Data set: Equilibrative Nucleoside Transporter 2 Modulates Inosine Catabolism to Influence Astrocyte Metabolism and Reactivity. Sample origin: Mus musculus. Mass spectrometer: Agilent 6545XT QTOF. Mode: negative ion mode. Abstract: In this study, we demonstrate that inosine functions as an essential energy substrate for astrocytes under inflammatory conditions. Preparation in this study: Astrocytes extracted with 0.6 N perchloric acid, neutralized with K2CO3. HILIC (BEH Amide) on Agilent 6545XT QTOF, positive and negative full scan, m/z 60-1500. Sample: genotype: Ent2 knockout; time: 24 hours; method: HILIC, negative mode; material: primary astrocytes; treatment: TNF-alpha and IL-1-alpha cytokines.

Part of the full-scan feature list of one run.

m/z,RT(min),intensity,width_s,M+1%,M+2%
197.0,9.88,1.7e3,3,-,-
79.0,9.92,8.9e2,7,-,-
197.0,9.95,1.8e3,76,-,-
120.0,9.98,4.1e2,8,-,-
85.0,9.99,4.1e2,25,-,-
79.0,10.03,8.8e2,5,-,-
489.4,10.06,4.6e2,5,-,-
79.0,10.12,8.3e2,5,-,-
120.0,10.14,3.7e2,6,-,-
79.0,10.20,8.4e2,5,-,-
120.0,10.22,4.2e2,6,-,-
79.0,10.26,7.9e2,3,-,-
463.0,10.32,4.0e2,3,-,-
79.0,10.37,8.1e2,7,-,-
120.0,10.37,4.6e2,4,-,-
463.1,10.38,4.3e2,13,-,-
85.0,10.45,3.9e2,18,-,-
79.0,10.47,8.6e2,14,-,-
467.0,10.47,4.3e2,13,-,-
260.1,10.48,4.2e2,32,-,-
120.0,10.49,4.3e2,4,-,-
120.0,10.57,4.0e2,3,-,-
176.9,10.58,5.0e2,127,-,-
544.4,10.59,4.0e2,6,-,-
120.0,10.60,4.2e2,3,-,-
120.0,10.65,4.0e2,4,-,-
77.0,10.68,1.1e4,324,-,-
79.0,10.72,8.1e2,5,-,-
265.1,10.73,9.5e2,175,-,-
468.7,10.76,3.8e2,10,-,-
79.0,10.78,7.5e2,5,-,-
199.0,10.78,3.8e2,8,-,-
95.0,10.79,2.1e3,321,-,-
120.0,10.82,5.7e2,4,-,-
463.1,10.82,4.9e2,9,-,-
234.9,10.83,4.1e2,19,-,-
79.0,10.88,6.8e2,6,-,-
467.0,10.88,3.9e2,24,-,-
463.0,10.93,4.9e2,8,-,-
120.0,10.96,4.1e2,16,-,-
79.0,11.00,7.9e2,12,-,-
463.0,11.00,4.2e2,3,-,-
463.0,11.10,4.7e2,5,-,-
232.9,11.11,2.4e3,232,-,-
79.0,11.11,7.7e2,12,-,-
456.0,11.12,3.8e2,16,-,-
234.0,11.13,6.4e2,85,-,-
463.0,11.17,5.3e2,9,-,-
120.0,11.20,5.1e2,14,-,-
622.8,11.22,3.9e2,4,-,-
197.0,11.22,1.5e3,3,-,-
456.0,11.25,4.4e2,13,-,-
396.1,11.27,3.9e2,8,-,-
617.1,11.27,3.8e2,40,-,-
463.0,11.28,6.5e2,7,-,-
426.6,11.28,4.0e2,3,-,-
477.4,11.29,4.5e2,52,-,-
79.0,11.30,9.5e2,9,-,-
550.4,11.30,4.7e2,47,-,-
292.9,11.32,8.6e2,156,-,-
260.1,11.33,5.8e2,17,-,-
312.0,11.34,4.6e2,8,-,-
303.5,11.35,7.6e2,46,-,-
466.8,11.35,6.6e2,11,-,-
79.0,11.36,9.2e2,5,-,-
436.1,11.36,6.9e2,40,-,-
462.5,11.36,4.8e2,23,-,-
233.0,11.36,4.2e2,48,-,-
257.0,11.37,7.2e2,157,-,-
281.5,11.37,4.4e2,45,-,-
237.6,11.37,3.9e2,41,-,-
258.9,11.37,7.1e2,47,-,-
455.9,11.38,4.4e2,32,-,-
396.9,11.39,6.6e2,22,-,-
335.9,11.40,5.1e2,24,-,-
360.9,11.40,4.5e2,26,-,-
544.4,11.41,6.8e2,10,-,-
120.0,11.41,5.9e2,11,-,-
471.3,11.41,3.8e2,19,-,-
347.1,11.41,3.8e2,11,-,-
483.1,11.42,4.4e2,57,-,-
163.1,11.42,4.4e2,39,-,-
372.1,11.42,4.8e2,89,-,-
469.4,11.42,4.4e2,51,-,-
381.7,11.42,4.0e2,37,-,-
336.9,11.43,1.8e3,25,27,-
545.1,11.43,4.2e2,36,-,-
456.3,11.46,5.2e2,17,-,-
404.1,11.47,4.1e2,30,-,-
301.0,11.47,4.5e2,30,-,-
435.1,11.48,3.0e3,97,-,-
463.1,11.48,7.2e2,8,-,-
416.1,11.49,5.5e2,111,-,-
483.7,11.50,1.0e3,86,-,-
426.1,11.51,8.0e2,46,-,-
189.0,11.51,7.9e2,125,-,-
469.1,11.52,6.6e2,54,-,-
120.0,11.52,5.7e2,2,-,-
344.0,11.52,5.3e2,61,-,-
489.4,11.54,6.8e2,54,-,-
468.7,11.54,5.5e2,40,-,-
396.4,11.54,3.9e2,22,-,-
489.7,11.55,5.4e2,33,-,-
382.1,11.55,4.1e2,23,-,-
550.8,11.55,3.9e2,10,-,-
164.0,11.56,1.8e3,52,-,-
544.8,11.56,5.0e2,71,-,-
467.0,11.56,6.5e2,34,-,-
550.1,11.56,5.2e2,38,-,-
251.0,11.56,4.6e2,36,-,-
471.4,11.56,3.9e2,14,-,-
259.6,11.57,1.6e3,68,-,-
272.1,11.57,5.0e2,58,-,-
234.0,11.58,7.1e2,13,-,-
120.0,11.58,5.4e2,6,-,-
281.1,11.58,4.6e2,50,-,-
436.1,11.59,7.1e2,28,-,-
417.1,11.59,7.0e2,128,-,-
260.1,11.59,5.4e2,36,-,-
489.1,11.60,5.1e2,31,-,-
490.1,11.60,4.6e2,34,-,-
445.1,11.60,4.5e2,24,-,-
282.7,11.60,3.9e2,21,-,-
463.4,11.61,4.9e2,8,-,-
440.6,11.61,4.0e2,8,-,-
312.0,11.61,4.2e2,4,-,-
234.0,11.62,7.6e2,4,-,-
208.0,11.62,5.9e2,61,-,-
462.6,11.62,5.1e2,40,-,-
347.1,11.63,4.1e2,10,-,-
622.8,11.63,3.8e2,30,-,-
471.3,11.64,3.9e2,16,-,-
467.1,11.65,6.3e2,51,-,-
79.0,11.65,4.4e2,11,-,-
456.0,11.66,5.0e2,35,-,-
471.5,11.66,3.7e2,25,-,-
234.0,11.66,8.8e2,5,-,-
483.4,11.69,1.0e3,79,44,-
478.1,11.69,6.5e2,50,-,-
617.1,11.69,5.5e2,34,-,-
463.0,11.70,5.1e2,2,-,-
307.6,11.71,3.7e2,5,-,-
445.0,11.71,4.0e2,3,-,-
484.1,11.72,8.4e2,51,-,-
78.9,11.73,4.0e2,13,-,-
252.0,11.75,9.5e2,70,-,-
462.9,11.75,6.5e2,9,-,-
147.0,11.76,1.1e3,129,-,-
347.1,11.77,4.2e2,11,-,-
463.0,11.78,6.0e2,3,-,-
307.5,11.78,4.3e2,5,-,-
477.7,11.80,8.3e2,84,-,-
451.7,11.80,3.8e2,18,-,-
608.1,11.82,4.4e2,86,-,-
80.9,11.82,3.9e2,35,-,-
467.3,11.86,5.5e2,23,-,-
120.0,11.90,5.8e2,17,-,-
623.1,11.91,4.3e2,48,-,-
456.1,11.92,4.6e2,19,-,-
463.0,11.93,5.7e2,3,-,-
467.3,11.99,4.1e2,17,-,-
463.0,12.02,5.6e2,5,-,-
617.1,12.02,4.5e2,38,-,-
484.4,12.02,4.0e2,10,-,-
146.0,12.03,1.1e4,271,9,-
468.7,12.04,4.1e2,4,-,-
463.0,12.07,6.6e2,17,-,-
456.1,12.10,3.8e2,14,-,-
272.1,12.12,4.0e2,6,-,-
83.0,12.16,1.4e3,60,-,-
98.9,12.23,2.1e4,61,-,-
100.9,12.26,5.5e3,64,-,-
463.1,12.28,6.9e2,11,-,-
544.4,12.29,3.8e2,7,-,-
85.0,12.31,5.9e2,33,-,-
73.0,12.37,4.5e2,3,-,-
80.9,12.41,3.8e2,22,-,-
477.4,12.43,4.1e2,19,-,-
463.0,12.47,4.6e2,7,-,-
463.1,12.51,4.2e2,8,-,-
66.0,12.61,1.3e3,85,-,-
78.9,12.63,4.2e2,73,-,-
463.0,12.66,3.8e2,3,-,-
190.0,12.66,5.2e3,133,-,-
234.0,12.72,1.8e3,93,-,-
283.3,13.05,4.0e2,30,-,-
147.0,13.21,8.0e2,22,-,-
69.0,13.25,4.0e2,13,-,-
73.0,13.61,5.4e2,129,-,-
136.9,13.63,3.9e2,11,-,-
99.0,13.67,5.0e2,178,-,-
147.0,13.98,4.2e2,10,-,-
69.0,14.11,3.8e2,20,-,-
69.0,14.46,3.8e2,15,-,-
283.3,14.49,4.0e2,14,-,-
73.0,15.04,4.3e2,12,-,-
69.0,15.53,3.9e2,3,-,-
121.0,15.66,4.2e2,24,-,-
73.0,15.71,3.9e2,8,-,-
